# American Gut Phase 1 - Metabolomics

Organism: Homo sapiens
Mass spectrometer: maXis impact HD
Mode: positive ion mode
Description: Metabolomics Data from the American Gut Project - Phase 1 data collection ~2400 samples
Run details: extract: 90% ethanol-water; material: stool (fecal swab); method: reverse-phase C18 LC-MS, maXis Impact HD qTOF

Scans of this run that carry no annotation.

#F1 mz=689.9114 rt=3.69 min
m/z (Th)	I
689.9091	1000
89.0606	639
133.0867	555
687.9320	432
687.4311	276
177.1131	218
681.9022	171
144.0773	156
221.1369	147
681.3985	143
678.9205	139
87.0452	128
188.1065	122
102.0698	113
682.4005	102
679.9201	98
265.1669	96
131.0710	86
679.4288	81
199.1322	74
458.7944	59
124.0800	56
287.1759	54
90.0617	53
683.4047	49
134.0889	47
608.8134	43
435.2073	42

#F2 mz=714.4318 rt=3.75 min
m/z (Th)	I
89.0608	1000
133.0861	820
177.1125	723
711.9219	518
221.1416	385
199.1247	379
124.0815	331
712.4284	274
703.4079	251
212.1380	231
265.1645	213
131.0695	210
243.1511	203
309.1908	185
219.1268	179
263.1539	167
80.0552	156
287.1826	156
146.0949	146
343.1874	123
237.0780	120
183.1120	113
239.1515	110
711.3986	110
103.0309	108
377.1653	108
189.0455	105
353.2100	105

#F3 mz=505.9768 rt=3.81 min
m/z (Th)	I
133.0867	1000
89.0603	827
177.1117	645
102.0684	411
146.0937	317
221.1402	304
124.0795	275
155.0996	263
80.0557	249
199.1272	243
87.0455	87
188.1038	77
265.1636	68
503.2702	65
168.1065	61
271.1370	61
239.1192	60
309.1855	59
353.2106	56
144.0766	55
361.0938	54
117.0921	49
178.1177	49
115.0748	48
134.0874	48
161.1212	48
232.1244	48
131.0715	47

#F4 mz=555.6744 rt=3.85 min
m/z (Th)	I
89.0607	1000
133.0873	681
215.1273	635
177.1121	449
221.1392	282
155.0987	244
188.1027	191
102.0688	187
166.0932	180
210.1153	179
80.0551	148
523.3111	148
124.0809	134
199.1256	130
243.1472	128
144.0782	124
309.1896	104
146.0933	98
541.3312	98
232.1285	97
168.1052	90
175.0944	87
254.1435	86
549.9866	85
131.0694	80
548.3214	75
347.2025	73
265.1695	70

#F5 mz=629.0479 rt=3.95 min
m/z (Th)	I
133.0868	1000
177.1108	542
89.0606	508
215.1301	360
243.1523	264
221.1406	225
155.0992	201
611.3655	197
87.0448	156
623.7077	141
623.3574	137
166.0928	135
117.0888	127
124.0802	124
265.1430	109
627.3828	109
210.1126	94
173.0858	91
144.0774	88
393.2163	88
277.1049	86
612.3706	85
216.1230	83
313.1861	83
134.0884	82
241.1456	82
257.8260	82
323.8470	80

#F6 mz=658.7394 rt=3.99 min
m/z (Th)	I
89.0601	1000
133.0878	486
177.1117	371
199.1303	224
102.0687	219
243.1494	206
124.0832	183
265.1810	167
155.1027	151
259.0829	151
144.0727	144
221.1366	141
651.0442	141
353.2146	136
219.1249	133
131.0696	123
314.8731	120
412.2220	117
599.3356	117
125.0953	112
339.1694	107
397.1950	107
536.2268	107
625.2637	107
215.1339	104
142.0912	102
241.8212	102
254.1416	94

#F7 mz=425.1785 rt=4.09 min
m/z (Th)	I
425.1831	1000
117.0924	147
305.1360	144
163.1126	136
199.1383	115
306.1447	112
283.1602	102
215.1353	96
255.8861	94
380.1283	94
336.1883	91
389.9920	91
366.1542	88
207.1044	86
381.1743	83
80.0548	80
89.0609	80
189.1198	78
259.0955	78
318.0791	78
365.1768	78
117.0675	75
121.0768	75
133.0877	75
324.6663	75
270.0604	72
381.2742	70
417.2592	70

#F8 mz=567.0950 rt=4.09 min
m/z (Th)	I
89.0593	1000
133.0877	792
177.1112	566
155.1015	331
146.0950	328
565.3182	313
124.0818	292
188.1074	281
102.0697	266
131.0690	179
168.1073	177
80.0559	168
115.0746	168
87.0461	149
243.1520	138
265.1700	132
564.3536	121
565.2630	117
221.1562	112
229.1481	99
298.1707	99
210.1238	97
226.9975	93
562.0140	91
458.2831	89
393.2642	84
415.2619	84
277.0345	82

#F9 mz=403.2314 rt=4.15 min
m/z (Th)	I
403.2328	1000
385.0932	114
401.1370	59
193.0406	56
334.1932	52
359.0681	51
265.1818	45
285.1689	45
128.0715	41
239.1258	40
345.0435	36
331.8276	31
319.0339	29
325.1867	27
105.0681	25
237.0808	25
255.1108	25
323.1720	25
221.0463	22

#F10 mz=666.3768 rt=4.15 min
m/z (Th)	I
666.3758	1000
131.0690	167
663.8708	167
620.4069	155
663.3173	155
211.1478	151
168.1074	143
199.1241	143
264.8344	143
573.1960	143
148.1204	139
145.0225	135
253.0508	135
386.2275	135
624.8308	131
231.1295	127
550.7386	127
219.1284	123
466.6867	123
608.7701	123
180.8818	118
111.0636	114
191.1089	114
265.0584	114
413.2443	114
605.3763	114
188.1003	110
234.8950	110

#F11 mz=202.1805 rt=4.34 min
m/z (Th)	I
202.1821	1000
174.1881	197
184.1691	83
184.2055	67
175.1901	58
177.9615	54
178.1112	44
96.9982	37
156.1720	37
139.0695	33

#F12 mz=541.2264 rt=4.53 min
m/z (Th)	I
541.2253	1000
481.2234	156
539.2098	143
133.0856	136
219.1386	134
131.0852	124
215.1246	113
171.1388	109
388.0795	104
102.0681	95
317.1784	86
159.1164	79
227.1269	79
265.1695	79
367.0720	79
221.1456	77
149.0242	75
155.0805	75
162.0466	75
147.0630	70
259.1239	68
472.2485	66
539.2468	66
89.0580	63
290.0659	63
367.1988	63
117.0683	61
320.6870	61
